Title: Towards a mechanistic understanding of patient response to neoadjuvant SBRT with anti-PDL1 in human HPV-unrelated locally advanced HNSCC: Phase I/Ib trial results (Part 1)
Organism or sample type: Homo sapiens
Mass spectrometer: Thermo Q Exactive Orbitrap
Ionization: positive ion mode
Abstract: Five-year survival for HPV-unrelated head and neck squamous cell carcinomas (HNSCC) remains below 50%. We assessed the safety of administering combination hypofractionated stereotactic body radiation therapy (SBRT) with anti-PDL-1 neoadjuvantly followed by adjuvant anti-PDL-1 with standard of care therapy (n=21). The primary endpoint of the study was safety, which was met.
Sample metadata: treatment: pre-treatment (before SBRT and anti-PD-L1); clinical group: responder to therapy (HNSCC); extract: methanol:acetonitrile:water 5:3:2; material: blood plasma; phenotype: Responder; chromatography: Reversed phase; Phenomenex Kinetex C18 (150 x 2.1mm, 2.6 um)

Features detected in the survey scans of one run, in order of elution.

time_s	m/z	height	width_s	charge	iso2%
49	629.998	2.0e5	4	-	-
49	839.051	9.8e4	3	-	-
49	651.981	9.2e4	4	-	-
49	218.023	6.6e4	5	-	-
49	146.053	5.5e4	63	-	-
49	127.087	4.7e4	65	-	-
49	395.987	4.6e4	2	-	-
50	171.029	3.0e5	4	-	-
50	125.023	3.0e5	3	-	-
50	123.044	1.9e5	8	-	-
50	207.050	1.4e5	3	-	-
50	189.039	1.4e5	4	-	-
50	119.034	1.1e5	4	-	-
50	807.061	1.0e5	8	-	-
50	391.987	9.6e4	4	-	-
50	101.024	8.0e4	4	-	-
50	601.046	6.4e4	7	-	-
50	137.079	5.4e4	3	-	-
50	128.042	5.4e4	16	-	-
50	125.060	5.3e4	65	-	-
50	374.108	4.7e4	5	-	-
50	195.138	4.6e4	65	-	-
50	859.971	4.5e4	6	-	-
50	874.937	3.8e4	2	-	-
50	521.117	3.6e4	3	-	-
50	159.065	3.2e4	9	-	-
50	180.029	2.9e5	4	-	-
50	415.964	2.5e5	4	-	-
50	631.006	1.6e5	6	-	-
50	198.040	1.5e5	5	-	-
50	309.023	1.2e5	4	-	-
50	324.128	1.1e5	8	-	-
50	235.092	1.1e5	11	-	-
50	647.025	1.0e5	5	-	-
50	161.044	9.5e4	4	-	-
50	142.050	7.5e4	4	-	-
50	203.081	7.1e4	7	-	-
50	169.097	6.7e4	4	-	-
50	168.077	6.5e4	12	-	-
50	356.069	6.2e4	21	-	-
50	153.127	5.6e4	43	-	-
50	192.032	5.1e4	4	-	-
50	170.045	5.0e4	4	-	-
50	106.050	4.9e4	11	-	-
50	141.055	4.7e4	17	-	-
50	97.040	4.1e4	9	-	-
50	140.034	4.0e4	28	-	-
50	167.081	3.7e4	9	-	-
50	633.007	3.7e4	3	-	-
50	82.066	3.7e4	7	-	-
50	127.058	3.2e4	5	-	-
50	440.980	2.7e5	8	-	-
50	594.114	2.2e5	4	-	-
50	216.050	2.0e5	4	-	-
50	102.034	1.8e5	2	-	-
50	232.988	1.6e5	5	-	-
50	385.061	1.3e5	4	-	-
50	165.039	1.0e5	4	-	-
50	205.086	9.4e4	5	-	-
50	408.032	8.9e4	8	-	-
50	127.075	8.7e4	10	-	-
50	328.983	8.2e4	10	-	-
50	492.899	6.5e4	3	-	-
50	406.138	5.2e4	9	-	-
50	299.258	4.8e4	61	-	-
50	197.005	4.3e4	5	-	-
50	187.133	3.9e4	52	-	-
50	150.091	3.6e4	3	-	-
50	232.994	3.5e4	5	-	-
50	124.039	3.3e5	60	-	-
50	599.057	1.7e5	7	-	-
50	373.097	1.6e5	68	-	-
50	464.131	1.3e5	62	-	-
50	115.003	1.3e5	4	-	-
50	158.081	9.1e4	61	-	-
50	271.226	8.6e4	66	-	-
50	465.127	8.6e4	34	-	-
50	441.978	8.3e4	7	-	-
50	105.019	5.7e4	4	-	-
50	211.169	4.6e4	9	-	-
50	612.163	4.4e4	13	-	-
50	84.021	4.3e4	5	-	-
50	192.069	4.1e4	4	-	-
50	291.011	3.5e4	2	-	-
51	433.978	1.2e5	9	-	-
51	103.039	9.4e4	47	-	-
51	632.008	4.7e4	4	-	-
51	469.999	4.4e4	7	-	-
51	536.164	4.2e4	55	-	-
51	113.024	4.1e4	10	-	-
51	166.050	3.9e4	24	-	-
51	183.102	3.8e4	10	-	-
51	164.070	3.6e4	4	-	-
51	269.247	3.1e4	4	-	-
51	442.975	1.0e5	6	-	-
51	199.043	6.4e4	3	-	-
51	213.260	5.5e4	7	-	-
51	216.794	5.3e4	5	-	-
51	356.992	3.9e4	3	-	-
51	200.092	3.3e4	12	-	-
51	404.034	2.4e5	4	2	-
51	183.084	1.9e5	7	-	-
51	231.993	1.7e5	4	-	-
51	70.001	6.7e4	3	-	-
51	600.059	6.7e4	7	-	-
51	213.010	5.7e4	7	-	-
51	310.017	5.1e4	4	-	-
51	482.154	5.1e4	10	-	-
51	165.091	3.0e4	48	-	-
51	134.045	3.0e4	1	-	-
51	652.985	3.0e4	2	-	-
52	211.774	1.3e5	5	-	-
52	208.367	1.3e5	4	-	-
52	210.142	7.5e4	4	-	-
52	119.049	6.4e4	6	-	-
52	69.034	4.2e4	56	-	-
52	224.063	1.9e5	67	-	-
52	211.778	8.3e4	3	-	-
52	447.117	4.4e4	22	-	-
52	520.139	4.3e4	13	-	-
52	189.005	9.5e4	9	-	-
52	215.128	8.6e4	52	-	-
52	391.284	5.5e4	27	-	-
52	207.032	5.1e4	21	-	-
52	121.065	4.0e4	4	-	-
52	539.146	3.8e4	3	-	-
52	347.977	3.7e4	3	-	-
52	621.051	3.3e4	3	-	-
53	156.065	8.9e4	4	-	-
53	233.138	5.7e4	15	-	-
53	166.058	5.6e4	6	-	-
53	139.086	3.9e4	7	-	-
53	475.946	3.1e4	3	-	-
53	269.107	2.9e4	2	-	-
53	214.004	4.8e4	6	-	-
53	197.153	4.4e4	54	-	-
53	181.122	4.4e4	65	-	-
54	463.130	3.3e5	36	-	-
54	407.030	3.2e5	9	-	-
54	151.096	2.8e5	63	-	-
54	232.521	2.1e5	7	-	-
54	212.509	1.9e5	7	-	-
54	480.157	1.9e5	30	-	-
54	556.173	1.7e5	36	-	-
54	225.060	1.3e5	67	-	-
54	428.978	1.2e5	6	-	-
54	162.058	9.3e4	12	-	-
54	281.051	8.8e4	17	-	-
54	227.200	8.1e4	66	-	-
54	177.087	6.5e4	12	-	-
54	199.169	5.4e4	65	-	-
54	357.066	4.1e4	4	-	-
54	138.091	3.6e4	7	-	-
54	217.107	3.3e4	7	-	-
54	466.128	2.8e4	4	-	-
54	127.075	5.8e4	3	-	-
54	128.062	3.8e4	6	-	-
54	124.059	3.7e4	51	-	-
54	174.112	3.6e4	44	-	-
54	150.027	3.4e4	49	-	-
54	184.097	3.3e4	9	-	-
54	147.113	3.2e4	3	-	-
54	520.985	2.9e4	3	-	-
54	359.028	2.9e4	8	-	-
55	145.513	8.5e4	8	-	-
55	299.079	7.1e4	65	-	-
55	117.066	5.2e4	55	-	-
55	111.081	3.1e4	3	-	-
55	204.019	1.0e5	5	-	-
55	177.534	5.5e4	7	-	-
55	329.006	5.2e4	9	-	-
55	684.202	4.8e4	41	-	-
55	153.055	3.0e4	10	-	-
55	73.029	2.8e4	2	-	-
55	179.107	2.6e4	9	-	-
56	157.021	2.8e5	6	-	-
56	166.026	1.6e5	6	-	-
56	252.972	1.1e5	5	-	-
56	702.213	1.1e5	64	-	-
56	131.082	9.8e4	38	-	-
56	305.967	8.1e4	9	-	-
56	126.103	6.1e4	41	-	-
56	157.122	6.0e4	66	-	-
56	111.092	5.2e4	41	-	-
56	332.206	4.8e4	21	-	-
56	184.060	3.9e4	12	-	-
56	134.018	3.8e4	4	-	-
56	241.154	3.1e4	2	-	-
56	262.998	1.9e5	7	-	-
56	299.061	1.3e5	59	-	-
56	276.986	9.5e4	10	-	-
56	298.081	9.3e4	24	-	-
56	281.008	8.4e4	6	-	-
56	236.149	7.6e4	55	-	-
56	127.075	6.3e4	3	-	-
56	264.180	5.9e4	30	-	-
56	256.030	4.6e4	8	-	-
56	75.101	3.7e4	5	-	-
56	94.066	3.6e4	37	-	-
56	175.087	3.4e4	31	-	-
